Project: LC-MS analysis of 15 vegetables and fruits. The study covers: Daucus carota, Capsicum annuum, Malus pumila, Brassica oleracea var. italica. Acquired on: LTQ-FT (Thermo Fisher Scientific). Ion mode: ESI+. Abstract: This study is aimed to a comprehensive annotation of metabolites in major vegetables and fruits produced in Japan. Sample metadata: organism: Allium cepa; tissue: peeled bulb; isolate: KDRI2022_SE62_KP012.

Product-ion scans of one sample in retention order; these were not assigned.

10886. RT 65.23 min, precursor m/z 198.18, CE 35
[68.89,40.8];
[78.90,26.8];
[80.87,43.4];
[82.98,100.0];
[85.91,29.4];
[92.97,43.4];
[94.94,51.1];
[96.94,93.4];
[99.88,32.0];
[106.89,52.2];
[110.99,43.3];
[113.95,24.4];
[121.01,72.6];
[128.06,34.1];
[134.95,24.2];
[151.94,79.3];
[170.05,41.1];
[180.06,77.5]

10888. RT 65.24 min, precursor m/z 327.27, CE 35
[275.26,4.3];
[292.32,23.9];
[310.19,100.0];
[311.25,4.7]

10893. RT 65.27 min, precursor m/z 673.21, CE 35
[213.13,15.7];
[339.34,24.8];
[381.13,26.8];
[418.92,20.0];
[470.37,11.5];
[493.10,27.4];
[510.33,17.9];
[552.13,19.4];
[587.01,12.1];
[593.56,23.6];
[594.63,11.5];
[595.40,14.7];
[616.71,16.8];
[624.45,10.4];
[634.89,14.1];
[654.50,100.0];
[655.34,50.9];
[673.08,11.0]

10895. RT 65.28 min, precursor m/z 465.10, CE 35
[303.11,100.0];
[335.07,12.8]

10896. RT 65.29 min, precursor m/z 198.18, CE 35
[68.88,41.6];
[80.87,56.1];
[82.93,100.0];
[85.88,28.7];
[92.82,47.5];
[94.85,49.2];
[96.91,87.7];
[99.95,33.8];
[106.94,55.5];
[110.94,35.7];
[113.92,34.2];
[120.99,46.7];
[124.97,22.2];
[128.00,35.9];
[152.05,68.0];
[163.09,23.2];
[170.07,51.5];
[180.02,85.1]

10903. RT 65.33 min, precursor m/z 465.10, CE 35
[303.03,100.0];
[334.92,12.0]

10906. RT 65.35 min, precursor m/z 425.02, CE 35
[152.91,10.5];
[173.04,9.7];
[176.98,21.5];
[211.07,16.9];
[215.01,12.4];
[261.09,9.9];
[298.14,11.7];
[309.03,15.2];
[351.26,13.6];
[365.44,20.2];
[366.12,13.2];
[367.34,13.6];
[377.04,9.8];
[378.73,19.8];
[389.42,20.0];
[406.22,100.0];
[407.28,98.2];
[408.49,10.8]

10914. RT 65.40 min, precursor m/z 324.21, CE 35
[212.05,4.1];
[268.10,100.0]

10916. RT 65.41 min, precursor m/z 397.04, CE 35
[176.90,5.4];
[194.90,10.1];
[209.02,8.5];
[284.96,56.3];
[295.16,4.7];
[303.18,5.4];
[307.06,12.9];
[339.07,9.8];
[351.19,5.4];
[378.28,27.6];
[379.29,100.0]

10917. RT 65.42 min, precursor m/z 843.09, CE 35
[483.41,50.0];
[499.65,7.6];
[508.47,6.5];
[596.33,11.5];
[664.99,21.9];
[780.36,14.9];
[815.15,35.7];
[816.81,35.0];
[824.23,22.2];
[825.06,24.9];
[825.67,9.9];
[826.63,100.0];
[842.92,9.9]

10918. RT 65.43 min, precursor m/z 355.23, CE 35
[313.73,29.1];
[337.26,100.0]

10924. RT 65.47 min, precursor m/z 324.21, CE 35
[268.11,100.0]

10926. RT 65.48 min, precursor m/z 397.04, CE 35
[144.97,4.6];
[194.92,15.9];
[249.17,4.9];
[268.96,4.2];
[285.01,50.6];
[306.95,14.0];
[337.00,5.8];
[361.16,4.7];
[378.45,38.7];
[379.33,100.0]

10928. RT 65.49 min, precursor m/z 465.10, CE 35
[303.13,100.0];
[334.96,11.0]

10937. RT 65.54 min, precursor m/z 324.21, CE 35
[268.13,100.0];
[306.19,4.1]

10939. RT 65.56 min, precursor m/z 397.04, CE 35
[128.92,5.5];
[163.01,4.8];
[176.89,7.1];
[194.94,12.5];
[238.53,4.3];
[241.19,4.6];
[250.75,4.4];
[271.08,5.1];
[284.41,5.6];
[285.03,86.2];
[307.07,19.5];
[323.13,8.0];
[337.02,10.8];
[339.13,7.1];
[378.21,31.2];
[379.30,100.0]

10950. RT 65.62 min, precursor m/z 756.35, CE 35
[306.24,5.6];
[342.35,100.0];
[396.93,9.8];
[737.99,6.1]

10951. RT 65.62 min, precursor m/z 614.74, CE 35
[199.68,27.5];
[214.07,30.7];
[302.50,27.1];
[342.33,80.0];
[395.37,32.7];
[411.13,34.3];
[483.33,25.1];
[501.29,26.8];
[522.95,31.0];
[525.17,24.9];
[537.52,24.3];
[555.52,52.0];
[570.77,34.4];
[573.35,29.3];
[578.24,66.2];
[596.38,100.0];
[605.82,72.9];
[606.62,53.6]

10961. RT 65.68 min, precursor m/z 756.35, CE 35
[324.32,7.7];
[342.21,100.0];
[396.90,6.7];
[563.01,4.6];
[738.12,4.7]

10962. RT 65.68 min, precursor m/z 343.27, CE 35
[306.29,45.4];
[307.30,36.8];
[324.30,100.0];
[325.26,84.3]

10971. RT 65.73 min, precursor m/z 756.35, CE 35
[285.04,6.4];
[324.24,4.0];
[342.39,100.0];
[469.26,6.2];
[596.02,4.7];
[665.58,4.0];
[737.60,5.8];
[738.44,10.1];
[756.68,5.2]

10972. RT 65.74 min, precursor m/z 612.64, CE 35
[271.32,65.5];
[287.31,36.0];
[355.09,37.4];
[429.35,51.2];
[443.31,24.3];
[444.17,60.2];
[450.08,25.1];
[468.54,46.9];
[522.18,78.5];
[533.40,31.4];
[545.43,61.9];
[547.80,28.3];
[550.08,56.8];
[555.28,73.8];
[589.98,27.6];
[592.73,25.2];
[593.97,100.0];
[612.72,32.7]

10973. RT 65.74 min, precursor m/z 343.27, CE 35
[306.29,47.0];
[307.28,18.2];
[324.29,100.0];
[325.28,41.1]

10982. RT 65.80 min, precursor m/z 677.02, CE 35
[219.12,48.2];
[250.03,19.4];
[265.12,27.4];
[269.39,27.5];
[341.20,24.0];
[342.27,100.0];
[343.22,25.2];
[380.45,25.2];
[395.59,33.7];
[461.33,28.6];
[474.52,62.4];
[484.98,35.7];
[514.84,51.8];
[563.51,20.6];
[582.86,31.0];
[612.56,29.8];
[643.18,21.7];
[659.18,60.5]

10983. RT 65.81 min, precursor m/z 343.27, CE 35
[306.31,31.9];
[307.37,22.8];
[324.28,60.3];
[325.24,100.0]

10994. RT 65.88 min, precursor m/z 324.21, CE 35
[268.13,100.0]

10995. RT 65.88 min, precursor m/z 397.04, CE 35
[112.89,7.3];
[128.96,15.5];
[131.14,5.9];
[144.98,7.9];
[177.00,9.2];
[194.85,37.5];
[266.87,7.9];
[276.21,4.2];
[277.18,5.2];
[282.94,4.0];
[284.99,100.0];
[306.94,85.1];
[323.01,6.3];
[324.98,5.1];
[339.34,7.0];
[355.70,4.1];
[378.29,54.0];
[379.27,99.4]

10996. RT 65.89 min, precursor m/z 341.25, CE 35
[135.02,4.8];
[247.25,5.0];
[323.22,100.0]

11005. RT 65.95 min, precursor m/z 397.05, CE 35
[112.98,5.1];
[128.97,6.6];
[176.92,7.3];
[194.96,33.3];
[208.92,4.0];
[284.98,100.0];
[297.18,4.7];
[306.96,77.4];
[339.17,4.9];
[351.06,5.6];
[377.58,4.4];
[378.28,21.9];
[379.28,88.5];
[380.04,6.5];
[396.68,4.4]

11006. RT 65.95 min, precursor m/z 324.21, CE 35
[268.12,100.0]

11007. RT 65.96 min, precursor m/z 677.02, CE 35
[222.69,23.9];
[239.27,29.7];
[295.51,16.4];
[311.29,26.8];
[316.87,68.4];
[413.28,21.0];
[428.06,22.1];
[490.10,31.7];
[495.92,16.2];
[497.23,30.5];
[594.14,45.9];
[615.40,18.3];
[622.54,54.5];
[630.86,42.2];
[632.21,100.0];
[645.33,70.0];
[659.53,28.6];
[663.07,47.4]

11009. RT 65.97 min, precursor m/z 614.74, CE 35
[200.38,16.9];
[300.14,28.0];
[311.35,19.8];
[360.73,18.6];
[366.85,22.2];
[411.47,33.9];
[423.13,26.0];
[434.14,48.0];
[452.43,15.8];
[483.51,36.4];
[525.11,77.4];
[527.39,17.1];
[560.37,45.8];
[574.84,15.9];
[578.21,20.9];
[579.30,15.8];
[595.74,19.2];
[597.39,100.0]

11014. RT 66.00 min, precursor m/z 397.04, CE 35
[112.76,6.1];
[129.02,8.2];
[177.07,7.1];
[194.86,25.8];
[235.29,6.6];
[283.18,8.3];
[285.01,83.7];
[306.90,52.8];
[337.19,6.4];
[361.19,4.9];
[378.25,38.8];
[379.32,100.0]

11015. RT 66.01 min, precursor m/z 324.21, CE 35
[268.12,100.0]

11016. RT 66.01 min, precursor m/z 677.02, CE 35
[197.09,20.0];
[346.07,26.9];
[357.91,27.5];
[429.23,62.9];
[436.48,35.6];
[478.47,28.1];
[509.05,22.6];
[515.32,19.6];
[531.93,24.4];
[535.62,21.9];
[548.50,24.7];
[599.26,20.0];
[613.17,44.6];
[619.43,20.0];
[643.77,44.4];
[648.54,20.6];
[659.36,100.0];
[660.66,20.4]

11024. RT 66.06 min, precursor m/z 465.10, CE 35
[303.04,100.0]

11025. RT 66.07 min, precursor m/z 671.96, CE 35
[251.29,25.0];
[252.26,26.2];
[322.84,26.5];
[350.08,28.5];
[399.41,45.5];
[519.10,25.1];
[521.34,38.2];
[543.08,42.2];
[567.10,96.6];
[582.66,23.9];
[595.11,97.9];
[606.83,64.6];
[623.40,20.6];
[627.63,58.5];
[635.28,100.0];
[636.64,38.2];
[642.38,38.2];
[661.62,26.2]

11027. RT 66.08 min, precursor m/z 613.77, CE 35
[194.67,20.7];
[297.08,28.2];
[307.24,31.7];
[365.13,24.0];
[367.27,33.9];
[382.40,34.4];
[425.22,52.2];
[438.91,49.1];
[459.43,47.9];
[507.47,20.6];
[523.61,23.4];
[540.19,29.7];
[544.37,26.8];
[553.95,55.8];
[568.55,57.8];
[570.59,39.6];
[577.89,34.4];
[595.27,100.0]

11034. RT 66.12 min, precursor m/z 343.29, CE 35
[240.21,100.0];
[307.11,7.8];
[325.21,91.8]

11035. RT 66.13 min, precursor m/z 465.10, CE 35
[303.07,100.0]

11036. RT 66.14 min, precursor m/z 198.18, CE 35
[68.88,12.3];
[78.89,5.6];
[80.87,13.0];
[82.95,24.0];
[85.90,7.5];
[92.94,13.0];
[94.89,9.5];
[96.38,7.3];
[97.01,18.1];
[99.88,10.1];
[106.87,12.8];
[110.89,10.9];
[113.99,8.7];
[120.97,11.4];
[128.02,6.4];
[152.02,19.6];
[170.03,13.3];
[180.06,100.0]

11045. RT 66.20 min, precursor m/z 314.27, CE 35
[278.16,4.8];
[296.22,100.0]

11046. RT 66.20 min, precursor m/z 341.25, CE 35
[240.26,83.8];
[307.24,5.1];
[325.18,100.0]

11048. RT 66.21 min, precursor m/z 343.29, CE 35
[240.23,78.3];
[307.17,5.5];
[325.21,100.0]

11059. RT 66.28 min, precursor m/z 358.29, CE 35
[304.27,4.9];
[305.28,4.9];
[322.31,6.5];
[340.21,100.0]

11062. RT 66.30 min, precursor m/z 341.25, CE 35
[240.17,41.2];
[325.21,100.0]

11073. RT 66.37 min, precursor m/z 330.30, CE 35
[295.35,29.1];
[312.26,10.6];
[313.26,100.0]

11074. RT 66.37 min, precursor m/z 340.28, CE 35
[263.31,4.4];
[287.31,9.4];
[304.24,20.4];
[305.27,21.6];
[322.26,100.0]

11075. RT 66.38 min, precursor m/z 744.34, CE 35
[294.15,4.2];
[330.30,100.0];
[396.80,16.5]

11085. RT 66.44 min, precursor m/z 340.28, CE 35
[134.95,4.1];
[287.31,11.7];
[304.26,20.7];
[305.22,21.8];
[322.29,100.0]

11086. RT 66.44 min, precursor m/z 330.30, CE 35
[295.27,34.3];
[312.41,14.1];
[313.34,100.0]

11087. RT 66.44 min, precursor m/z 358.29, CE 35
[306.32,5.3];
[323.24,7.7];
[341.29,100.0]

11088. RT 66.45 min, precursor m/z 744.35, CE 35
[312.48,4.5];
[330.33,100.0];
[396.90,15.4];
[726.21,4.5]

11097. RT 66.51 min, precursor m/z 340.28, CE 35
[135.02,4.3];
[287.24,10.4];
[304.25,19.4];
[305.29,21.6];
[322.27,100.0]

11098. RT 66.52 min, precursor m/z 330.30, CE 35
[295.20,30.7];
[313.18,100.0]

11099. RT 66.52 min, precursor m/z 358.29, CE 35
[306.37,4.8];
[323.17,4.0];
[341.20,100.0]

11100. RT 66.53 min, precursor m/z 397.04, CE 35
[112.75,5.5];
[144.90,4.7];
[176.76,6.7];
[194.93,20.5];
[284.92,100.0];
[306.89,6.2];
[339.22,4.4];
[351.01,5.1];
[378.26,19.6];
[379.25,40.7]

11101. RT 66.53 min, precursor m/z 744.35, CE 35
[312.28,5.0];
[330.35,100.0];
[341.33,4.6];
[396.73,14.4];
[615.02,4.7];
[697.90,5.7];
[725.67,20.2]

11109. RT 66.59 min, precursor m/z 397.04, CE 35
[112.97,6.1];
[176.92,9.9];
[194.93,15.3];
[285.00,100.0];
[306.89,14.0];
[378.31,15.6];
[379.21,54.6]

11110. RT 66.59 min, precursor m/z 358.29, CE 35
[306.27,6.3];
[323.28,14.4];
[341.18,100.0]

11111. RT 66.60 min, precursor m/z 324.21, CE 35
[268.11,100.0]

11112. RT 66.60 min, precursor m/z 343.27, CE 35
[240.17,4.3];
[306.20,5.1];
[307.20,10.6];
[324.42,11.9];
[325.25,100.0]

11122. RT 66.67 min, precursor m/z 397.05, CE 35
[128.93,4.1];
[176.96,6.8];
[194.96,24.6];
[284.97,100.0];
[306.93,19.0];
[378.21,19.1];
[379.21,51.9]

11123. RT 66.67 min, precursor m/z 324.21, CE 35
[268.14,100.0]

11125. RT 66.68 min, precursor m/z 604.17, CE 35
[202.05,4.2];
[219.14,22.4];
[222.31,9.7];
[222.96,38.5];
[273.11,5.0];
[296.68,29.3];
[304.00,10.4];
[307.95,6.9];
[313.02,7.5];
[330.06,5.7];
[348.21,98.8];
[381.14,4.4];
[422.12,100.0];
[487.96,4.4];
[496.04,7.3];
[526.42,4.7];
[586.03,10.8];
[586.67,4.2]

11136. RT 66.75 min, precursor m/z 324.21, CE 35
[268.10,100.0]

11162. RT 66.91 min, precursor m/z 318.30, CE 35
[282.30,9.6];
[283.30,51.2];
[300.44,34.4];
[301.27,100.0]

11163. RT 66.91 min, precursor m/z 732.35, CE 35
[282.25,9.0];
[284.92,5.3];
[300.31,4.8];
[318.35,100.0];
[396.97,7.3]

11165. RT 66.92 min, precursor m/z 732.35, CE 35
[282.83,4.7];
[300.33,5.7];
[301.47,7.9];
[318.22,100.0];
[319.39,89.7];
[396.80,5.9];
[397.70,7.4];
[543.21,7.4];
[589.04,6.3];
[613.01,7.2];
[652.13,13.2];
[679.09,5.8];
[687.01,5.5];
[709.25,9.1];
[715.30,4.4]

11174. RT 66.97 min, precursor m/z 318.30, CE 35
[282.48,6.8];
[283.39,40.5];
[300.27,10.0];
[301.35,100.0]

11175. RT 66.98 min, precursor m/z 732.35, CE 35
[282.23,5.7];
[284.90,4.1];
[300.24,7.2];
[318.25,100.0];
[396.78,10.8]

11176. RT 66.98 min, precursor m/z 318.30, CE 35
[282.31,5.9];
[284.30,33.1];
[300.26,8.2];
[302.22,100.0]

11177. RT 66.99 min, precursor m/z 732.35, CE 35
[282.19,6.1];
[285.08,4.5];
[300.15,7.2];
[318.27,100.0];
[319.36,36.5];
[396.86,7.7]

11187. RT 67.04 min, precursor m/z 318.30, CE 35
[282.42,8.3];
[283.29,41.7];
[300.47,17.0];
[301.29,100.0]
